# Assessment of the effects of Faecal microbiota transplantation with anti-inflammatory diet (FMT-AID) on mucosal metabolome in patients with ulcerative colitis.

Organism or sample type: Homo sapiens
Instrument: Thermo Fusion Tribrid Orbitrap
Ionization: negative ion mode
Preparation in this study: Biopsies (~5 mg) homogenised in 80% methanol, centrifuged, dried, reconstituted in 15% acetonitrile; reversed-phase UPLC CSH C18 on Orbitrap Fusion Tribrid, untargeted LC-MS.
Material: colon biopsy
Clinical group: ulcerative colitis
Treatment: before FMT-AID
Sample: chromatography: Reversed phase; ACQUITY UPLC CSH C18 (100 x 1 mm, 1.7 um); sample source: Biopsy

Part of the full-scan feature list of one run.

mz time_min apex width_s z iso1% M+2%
289.937 2.00 8.7e4 27 - - -
257.993 2.00 7.4e4 16 - - -
219.845 2.00 6.3e4 16 - - -
265.851 2.00 5.6e4 30 - - -
278.829 2.00 5.0e4 9 - - -
228.846 2.00 4.8e4 9 - - -
272.958 2.00 4.5e4 14 - - -
280.826 2.00 4.0e4 9 - - -
221.843 2.00 3.7e4 21 - - -
203.019 2.00 3.7e4 16 - - -
244.858 2.00 3.5e4 9 - - -
267.848 2.00 3.4e4 32 - - -
119.947 2.00 3.3e4 39 - - -
301.826 2.00 3.1e4 9 - - -
256.822 2.00 2.9e4 12 - - -
230.843 2.00 2.8e4 7 - - -
299.829 2.00 2.8e4 7 - - -
247.985 2.00 2.8e4 16 - - -
348.888 2.00 2.8e4 11 - - -
213.013 2.00 2.7e4 16 - - -
258.819 2.00 2.7e4 14 - - -
315.833 2.00 2.6e4 11 - - -
288.120 2.00 2.2e4 18 - - -
129.032 2.00 2.2e4 14 - - -
229.874 2.00 2.1e4 34 - - -
261.813 2.00 1.9e4 11 - - -
311.883 2.00 1.9e4 7 - - -
267.953 2.00 1.7e4 20 - - -
317.831 2.00 1.7e4 11 - - -
322.940 2.00 1.5e4 12 - - -
350.885 2.00 1.5e4 11 - - -
271.006 2.00 1.4e4 9 - - -
132.868 2.00 1.1e4 9 - - -
277.877 2.00 1.0e4 21 - - -
144.030 2.00 1.0e4 114 - - -
231.871 2.00 9.6e3 18 - - -
80.917 2.00 8.4e3 14 - - -
275.880 2.03 3.0e4 25 - - -
263.852 2.03 3.0e4 7 - - -
128.019 2.03 2.8e4 18 - - -
264.010 2.03 2.2e4 14 - - -
325.981 2.03 1.9e4 30 - - -
176.875 2.03 1.6e4 12 - - -
163.897 2.03 1.4e4 12 - - -
140.994 2.03 1.3e4 11 - - -
325.862 2.03 1.2e4 7 - - -
275.018 2.06 9.4e4 82 - - -
216.985 2.06 4.8e4 12 - - -
90.994 2.06 4.1e4 18 - - -
172.962 2.06 2.8e4 20 - - -
227.961 2.06 2.5e4 18 - - -
308.054 2.06 1.5e4 11 - - -
135.895 2.06 1.0e4 7 - - -
386.034 2.06 9.7e3 50 - - -
150.980 2.06 7.6e3 11 - - -
266.028 2.09 2.5e4 21 - - -
114.990 2.09 1.5e4 39 - - -
297.000 2.09 1.1e4 66 - - -
259.007 2.09 1.1e4 37 - - -
148.962 2.09 1.0e4 62 - - -
174.959 2.09 9.4e3 16 - - -
78.919 2.09 7.2e3 9 - - -
207.068 2.09 7.2e3 44 - - -
145.014 2.12 6.8e4 53 - - -
244.046 2.12 4.5e4 21 - - -
212.981 2.12 2.7e4 23 - - -
126.905 2.12 1.6e4 50 - - -
271.057 2.12 1.2e4 27 - - -
358.047 2.12 1.2e4 27 - - -
268.044 2.12 1.0e4 11 - - -
213.002 2.12 1.0e4 37 - - -
208.934 2.12 7.6e3 9 - - -
115.016 2.12 7.5e3 12 - - -
237.995 2.15 4.3e4 11 - - -
99.009 2.15 3.7e4 37 - - -
204.942 2.15 2.7e4 115 - - -
91.013 2.15 2.5e4 9 - - -
267.025 2.15 2.0e4 20 - - -
255.012 2.15 1.6e4 11 - - -
375.026 2.15 1.6e4 18 - - -
269.024 2.15 1.4e4 7 - - -
221.078 2.15 1.3e4 16 - - -
196.985 2.15 1.1e4 23 - - -
280.014 2.15 1.1e4 37 - - -
123.946 2.15 9.3e3 114 - - -
236.978 2.15 8.0e3 7 - - -
158.014 2.15 6.7e3 11 - - -
73.029 2.18 7.7e4 16 - - -
275.010 2.18 6.9e4 41 - - -
185.007 2.18 5.5e4 12 - - -
161.009 2.18 3.2e4 27 - - -
199.981 2.18 2.4e4 30 - - -
406.105 2.18 2.0e4 12 - - -
206.989 2.18 1.9e4 12 - - -
151.006 2.18 1.6e4 12 - - -
284.026 2.18 1.4e4 37 - - -
360.099 2.18 1.4e4 7 - - -
268.959 2.18 1.0e4 7 - - -
236.969 2.18 8.6e3 11 - - -
82.954 2.18 6.8e3 20 - - -
231.015 2.21 4.3e4 20 - - -
361.089 2.21 2.7e4 12 - - -
200.972 2.21 2.4e4 12 - - -
151.022 2.21 1.6e4 20 - - -
261.942 2.21 1.6e4 20 - - -
201.997 2.21 1.3e4 11 - - -
234.963 2.21 1.2e4 21 - - -
117.022 2.21 1.0e4 9 - - -
216.945 2.21 9.3e3 11 - - -
272.961 2.21 8.2e3 57 - - -
246.977 2.21 7.8e3 9 - - -
244.962 2.24 6.2e4 28 - - -
151.029 2.24 2.9e4 16 - - -
305.932 2.24 2.2e4 27 - - -
312.949 2.24 2.1e4 35 - - -
252.997 2.24 2.1e4 20 - - -
269.053 2.24 1.8e4 11 - - -
291.035 2.24 1.5e4 11 - - -
234.953 2.24 1.4e4 23 - - -
115.006 2.24 1.3e4 20 - - -
151.045 2.24 1.2e4 14 - - -
347.059 2.24 9.9e3 9 - - -
169.087 2.24 7.2e3 23 - - -
254.922 2.24 6.7e3 25 - - -
204.973 2.24 6.3e3 14 - - -
155.035 2.24 5.9e3 12 - - -
152.023 2.26 6.5e4 14 - - -
188.056 2.26 5.5e4 16 - - -
90.994 2.26 3.9e4 5 - - -
280.069 2.26 3.7e4 27 - - -
250.979 2.26 3.6e4 27 - - -
267.037 2.26 3.6e4 12 - - -
91.012 2.26 2.4e4 14 - - -
249.003 2.26 2.3e4 14 - - -
325.041 2.26 2.3e4 9 - - -
302.051 2.26 2.0e4 11 - - -
151.046 2.26 1.8e4 20 - - -
277.937 2.26 1.7e4 25 - - -
203.946 2.26 1.5e4 27 - - -
214.929 2.26 1.2e4 16 - - -
290.944 2.26 1.1e4 18 - - -
204.034 2.26 1.1e4 21 - - -
355.914 2.26 7.1e3 16 - - -
280.984 2.29 4.7e4 14 - - -
250.952 2.29 4.5e4 16 - - -
303.060 2.29 4.2e4 9 - - -
289.019 2.29 4.1e4 12 - - -
395.096 2.29 3.5e4 21 - - -
236.004 2.29 3.4e4 14 - - -
151.006 2.29 3.0e4 9 - - -
151.030 2.29 2.7e4 12 - - -
287.001 2.29 2.7e4 12 - - -
270.976 2.29 2.4e4 12 - - -
108.020 2.29 2.1e4 18 - - -
150.018 2.29 1.3e4 16 - - -
270.985 2.29 9.8e3 14 - - -
313.959 2.29 9.0e3 7 - - -
264.137 2.32 2.1e4 14 - - -
348.972 2.32 1.1e4 16 - - -
351.113 2.35 6.4e4 62 1 16 -
372.105 2.35 3.5e4 32 - - -
191.946 2.35 3.1e4 60 - - -
106.023 2.35 7.1e3 55 - - -
194.906 2.35 7.0e3 20 - - -
132.012 2.35 6.7e3 98 - - -
98.949 2.38 8.6e3 39 - - -
287.052 2.38 7.2e3 20 - - -
238.025 2.41 9.6e3 11 - - -
201.906 2.41 6.6e3 21 - - -
91.013 2.44 4.4e4 16 - - -
310.025 2.44 3.7e4 14 - - -
76.012 2.44 1.9e4 122 - - -
89.033 2.44 1.8e4 23 - - -
456.084 2.44 1.5e4 11 - - -
360.153 2.44 1.5e4 20 - - -
300.026 2.44 1.2e4 27 - - -
360.099 2.44 9.9e3 20 - - -
384.028 2.44 9.8e3 11 - - -
448.077 2.44 5.9e3 21 - - -
316.042 2.47 5.6e4 14 - - -
171.027 2.47 3.9e4 25 - - -
418.097 2.47 3.6e4 62 - - -
383.123 2.47 3.1e4 11 - - -
324.989 2.47 2.1e4 11 - - -
378.012 2.47 1.5e4 21 - - -
173.540 2.47 1.4e4 23 - - -
330.061 2.47 1.0e4 35 - - -
100.004 2.47 8.1e3 181 - - -
196.062 2.47 8.0e3 25 - - -
449.026 2.47 7.7e3 20 - - -
199.098 2.47 7.6e3 34 - - -
232.998 2.50 1.3e4 25 - - -
327.998 2.50 1.0e4 30 - - -
158.014 2.50 8.5e3 46 - - -
325.997 2.50 7.8e3 9 - - -
77.013 2.50 5.1e3 12 - - -
374.121 2.53 5.9e4 12 1 21 -
189.040 2.53 5.7e4 14 - - -
88.040 2.53 5.0e4 14 - - -
198.038 2.53 4.2e4 14 - - -
554.124 2.53 2.1e4 20 - - -
289.058 2.53 1.5e4 20 - - -
115.021 2.53 1.3e4 46 - - -
289.013 2.53 8.9e3 12 - - -
243.020 2.53 8.0e3 11 - - -
297.119 2.53 7.6e3 9 - - -
154.996 2.53 7.5e3 20 - - -
274.973 2.53 7.1e3 11 - - -
177.021 2.53 7.0e3 46 - - -
333.094 2.56 7.6e4 14 1 14 -
319.078 2.56 5.6e4 14 - - -
341.039 2.56 4.9e4 16 - - -
299.135 2.56 1.8e4 18 - - -
289.077 2.56 1.7e4 16 - - -
331.078 2.56 1.4e4 16 - - -
260.009 2.56 1.2e4 11 - - -
196.985 2.56 1.2e4 51 - - -
189.021 2.56 1.2e4 114 - - -
243.070 2.56 1.2e4 11 - - -
342.988 2.56 1.1e4 12 - - -
259.934 2.56 9.9e3 122 - - -
208.932 2.56 7.9e3 92 - - -
370.003 2.56 6.6e3 37 - - -
360.998 2.59 7.6e4 18 1 9 -
341.030 2.59 5.8e4 14 - - -
387.985 2.59 5.6e4 18 - - -
357.055 2.59 5.3e4 14 - - -
379.037 2.59 5.2e4 14 - - -
473.074 2.59 1.9e4 14 - - -
110.025 2.59 1.9e4 32 - - -
455.972 2.59 1.9e4 12 - - -
290.065 2.59 1.7e4 12 - - -
200.056 2.59 1.7e4 18 - - -
269.059 2.59 1.3e4 16 - - -
437.967 2.59 1.1e4 20 - - -
373.020 2.59 1.1e4 11 - - -
347.110 2.59 8.7e3 11 - - -
333.032 2.59 8.4e3 20 - - -
90.997 2.59 8.3e3 16 - - -
347.073 2.59 6.8e3 11 - - -
244.060 2.62 1.3e4 16 - - -
438.985 2.62 9.8e3 37 - - -
346.006 2.62 8.4e3 14 - - -
450.974 2.62 7.2e3 9 - - -
419.100 2.62 6.3e3 28 - - -
326.981 2.62 5.9e3 14 - - -
321.015 2.65 5.6e4 41 1 12 -
91.013 2.65 3.8e4 9 - - -
173.539 2.65 3.8e4 11 - - -
278.018 2.65 2.3e4 41 - - -
389.003 2.65 1.8e4 41 - - -
370.998 2.65 1.8e4 20 - - -
260.045 2.65 1.6e4 35 - - -
342.997 2.65 1.4e4 37 - - -
289.076 2.65 9.6e3 18 - - -
231.020 2.65 8.3e3 35 - - -
243.070 2.65 8.0e3 18 - - -
102.933 2.65 6.7e3 18 - - -
167.035 2.65 6.5e3 11 - - -
328.033 2.65 6.3e3 14 - - -
90.908 2.65 5.7e3 43 - - -
72.993 2.68 5.2e4 114 - - -
276.018 2.68 2.5e4 39 - - -
104.021 2.68 1.4e4 156 - - -
118.998 2.68 1.3e4 108 - - -
324.993 2.68 1.3e4 11 - - -
197.032 2.68 1.1e4 66 - - -
234.977 2.68 1.1e4 69 - - -
326.972 2.68 9.0e3 37 - - -
101.005 2.68 8.5e3 16 - - -
145.031 2.68 7.6e3 11 - - -
202.072 2.68 7.2e3 18 - - -
383.115 2.68 5.3e3 18 - - -
90.994 2.71 4.2e4 11 - - -
157.901 2.71 4.1e4 46 - - -
105.017 2.71 3.1e4 60 - - -
91.002 2.71 3.1e4 11 - - -
165.040 2.71 1.0e4 64 - - -
486.085 2.71 6.4e3 25 - - -
227.129 2.71 5.7e3 18 - - -
77.013 2.71 5.1e3 20 - - -
88.988 2.74 7.6e4 112 - - -
164.947 2.74 5.5e4 117 - - -
164.957 2.74 4.9e4 121 - - -
98.956 2.74 2.9e4 233 - - -
422.088 2.74 1.1e4 41 - - -
187.889 2.74 8.8e3 110 - - -
103.920 2.74 7.8e3 39 - - -
173.118 2.74 6.7e3 16 - - -
174.932 2.74 5.4e3 14 - - -
172.958 2.74 5.3e3 12 - - -
142.996 2.77 3.2e4 112 - - -
112.999 2.77 1.8e4 120 - - -
170.941 2.77 1.1e4 76 - - -
88.012 2.77 1.0e4 391 - - -
221.030 2.77 8.7e3 137 - - -
195.051 2.77 8.1e3 32 - - -
180.912 2.77 7.9e3 90 - - -
102.933 2.77 7.6e3 14 - - -
168.981 2.77 6.6e3 7 - - -
284.991 2.77 5.0e3 12 - - -
118.927 2.80 3.7e4 524 - - -
226.918 2.80 3.3e4 112 - - -
336.060 2.80 1.8e4 35 - - -
226.928 2.80 1.7e4 55 - - -
166.015 2.80 1.5e4 144 - - -
89.034 2.80 1.2e4 11 - - -
251.938 2.80 9.5e3 99 - - -
202.916 2.80 8.5e3 23 - - -
158.893 2.80 7.9e3 105 - - -
91.013 2.83 4.3e4 25 - - -
261.851 2.83 1.9e4 106 - - -
142.914 2.83 1.8e4 30 - - -
248.900 2.83 1.8e4 89 - - -
155.874 2.83 1.4e4 27 - - -
188.888 2.83 9.8e3 135 - - -
95.025 2.83 8.6e3 126 - - -
178.880 2.83 8.5e3 44 - - -
329.839 2.83 7.5e3 32 - - -
320.092 2.83 7.5e3 12 - - -
198.936 2.86 7.0e4 140 - - -
186.904 2.86 3.2e4 30 - - -
242.011 2.86 1.8e4 16 - - -
281.950 2.86 1.5e4 16 - - -
159.894 2.86 1.5e4 165 - - -
241.892 2.86 1.5e4 115 - - -
142.953 2.86 1.3e4 28 - - -
369.861 2.86 1.2e4 99 - - -
102.949 2.86 8.6e3 69 - - -
150.026 2.86 8.5e3 44 - - -
199.881 2.86 8.1e3 11 - - -
176.952 2.86 7.4e3 18 - - -
148.939 2.86 6.7e3 44 - - -
197.082 2.86 6.4e3 14 - - -
200.933 2.86 5.8e3 30 - - -
357.873 2.86 5.3e3 16 - - -
173.007 2.89 2.5e4 92 - - -
174.023 2.89 2.2e4 14 - - -
273.073 2.89 2.1e4 12 - - -
90.995 2.89 2.1e4 12 - - -
451.121 2.89 1.4e4 14 - - -
235.945 2.89 1.2e4 14 - - -
143.933 2.89 1.1e4 92 - - -
197.940 2.89 8.2e3 55 - - -
73.970 2.89 8.0e3 188 - - -
135.902 2.89 7.3e3 78 - - -
316.887 2.89 6.7e3 28 - - -
237.062 2.89 6.2e3 51 - - -
174.077 2.89 6.1e3 16 - - -
241.883 2.92 2.7e4 83 - - -
307.891 2.92 2.5e4 76 - - -
309.857 2.92 9.5e3 69 - - -
437.849 2.92 9.5e3 67 - - -
232.935 2.92 8.9e3 89 - - -
359.853 2.92 8.4e3 48 - - -
199.936 2.92 7.6e3 16 - - -
168.030 2.92 7.4e3 114 - - -
309.880 2.92 7.2e3 39 - - -
227.067 2.92 6.4e3 7 - - -
300.902 2.92 6.1e3 25 - - -
189.889 2.92 5.4e3 27 - - -
90.994 2.94 4.0e4 19 - - -
163.897 2.94 1.0e4 69 - - -
248.910 2.94 9.0e3 92 - - -
132.868 2.94 7.3e3 14 - - -
172.937 2.94 6.9e3 43 - - -
303.914 2.97 4.6e4 101 - - -
171.027 2.97 4.5e4 11 - - -
112.999 2.97 2.0e4 14 - - -
352.854 2.97 1.9e4 103 - - -
283.903 2.97 1.8e4 114 - - -
232.998 2.97 1.7e4 12 - - -
303.084 2.97 1.5e4 28 - - -
247.963 2.97 1.3e4 12 - - -
359.871 2.97 1.1e4 98 - - -
311.834 2.97 8.7e3 71 - - -
155.071 2.97 7.1e3 41 - - -
238.932 2.97 6.5e3 35 - - -
180.900 2.97 6.5e3 43 - - -
111.045 2.97 5.7e3 27 - - -
283.929 2.97 5.6e3 25 - - -
204.967 3.00 2.0e4 92 - - -
89.034 3.00 1.6e4 9 - - -
414.044 3.00 1.5e4 82 - - -
205.933 3.00 1.4e4 122 - - -
248.919 3.00 1.3e4 92 - - -
356.831 3.00 1.1e4 76 - - -
309.870 3.00 1.0e4 73 - - -
299.919 3.00 1.0e4 99 - - -
420.841 3.00 7.8e3 67 - - -
75.016 3.00 7.7e3 27 - - -
101.005 3.00 7.4e3 44 - - -
176.035 3.00 7.3e3 37 - - -
508.876 3.00 7.2e3 23 - - -
337.889 3.00 6.5e3 9 - - -
372.226 3.00 6.3e3 12 - - -
216.034 3.03 4.5e4 12 - - -
184.916 3.03 3.5e4 373 - - -
353.896 3.03 3.3e4 99 - - -
162.893 3.03 2.4e4 179 - - -
